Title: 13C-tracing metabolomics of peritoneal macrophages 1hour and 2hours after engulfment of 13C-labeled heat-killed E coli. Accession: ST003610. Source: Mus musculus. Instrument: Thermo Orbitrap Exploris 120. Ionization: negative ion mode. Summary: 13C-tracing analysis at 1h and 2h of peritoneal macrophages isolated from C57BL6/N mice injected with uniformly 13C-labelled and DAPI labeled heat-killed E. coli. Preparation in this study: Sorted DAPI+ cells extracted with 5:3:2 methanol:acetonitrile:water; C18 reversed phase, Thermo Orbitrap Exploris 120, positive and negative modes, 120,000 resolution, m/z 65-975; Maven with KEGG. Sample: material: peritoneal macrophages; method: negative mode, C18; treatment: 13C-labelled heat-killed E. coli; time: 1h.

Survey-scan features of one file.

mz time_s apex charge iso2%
390.329 137 3.6e5 - -
614.358 137 3.5e5 - -
435.164 137 3.2e5 - -
723.516 137 3.1e5 - -
831.502 137 3.1e5 - -
257.212 137 2.8e5 - -
736.531 137 2.7e5 - -
415.211 137 2.5e5 - -
88.004 137 2.1e5 - -
136.893 137 2.1e5 - -
357.247 137 1.7e5 - -
447.244 137 1.6e5 - -
523.216 137 1.5e5 - -
605.447 137 1.2e5 - -
750.545 137 7.3e5 1 -
417.172 137 5.1e5 - -
784.512 137 3.8e5 1 -
805.503 137 3.4e5 - -
411.234 137 2.4e5 - -
772.528 137 2.4e5 - -
343.164 137 1.8e5 - -
523.377 137 1.6e5 - -
88.167 137 4.5e5 - -
491.359 137 3.6e5 - -
795.551 137 3.6e5 1 -
423.145 137 2.1e5 - -
592.364 137 2.0e5 - -
367.273 137 1.9e5 - -
241.073 137 1.9e5 - -
88.279 137 1.8e5 - -
712.988 137 4.0e5 1 -
521.219 137 3.2e5 - -
87.009 137 2.9e5 - -
613.560 137 2.8e5 - -
611.329 137 2.6e5 - -
779.517 137 2.2e5 - -
702.508 137 2.2e5 - -
815.564 137 2.1e5 - -
127.001 137 1.8e5 - -
759.501 137 1.8e5 - -
87.617 137 1.6e5 - -
837.548 138 7.6e5 - -
722.513 138 7.1e5 - -
426.188 138 6.3e5 - -
611.384 138 5.9e5 - -
820.562 138 4.3e5 1 48
534.354 138 3.7e5 - -
734.534 138 3.7e5 - -
744.555 138 3.5e5 1 -
423.112 138 3.4e5 - -
685.464 138 3.4e5 - -
365.249 138 3.1e5 - -
93.725 138 2.8e5 - -
700.988 138 2.6e5 - -
808.513 138 2.4e5 - -
773.634 138 2.2e5 - -
735.501 138 2.2e5 - -
716.524 138 2.2e5 - -
847.646 138 2.1e5 - -
483.328 138 1.9e5 - -
90.059 138 1.7e5 - -
540.329 138 1.4e5 - -
96.615 138 5.4e5 - -
528.310 138 3.8e5 - -
864.574 138 3.7e5 - -
471.264 138 3.3e5 - -
233.155 138 3.2e5 - -
593.874 138 3.1e5 - -
96.727 138 2.7e5 - -
776.560 138 2.4e5 - -
369.267 138 2.3e5 - -
413.084 138 3.7e5 - -
770.529 138 2.3e5 - -
710.471 138 2.1e5 - -
112.999 138 2.0e5 - -
389.254 138 1.6e5 - -
85.501 138 5.4e5 - -
734.498 138 4.2e5 - -
775.547 138 1.5e5 - -
417.208 138 1.4e5 - -
724.486 139 7.6e5 2 -
199.170 139 5.8e5 - -
383.257 139 4.5e5 - -
455.277 139 2.3e5 - -
419.169 139 2.2e5 - -
123.902 139 1.6e5 - -
711.981 139 5.0e5 - -
723.981 139 4.4e5 - -
128.010 139 3.7e5 - -
408.269 139 3.5e5 - -
382.264 139 2.1e5 - -
203.082 139 7.3e5 - -
423.074 139 5.5e5 1 55
632.493 139 5.4e5 1 -
155.002 139 5.1e5 - -
389.337 139 2.9e5 - -
343.995 139 1.7e5 - -
413.231 139 1.6e5 - -
630.477 139 2.8e5 - -
65.014 139 2.7e5 - -
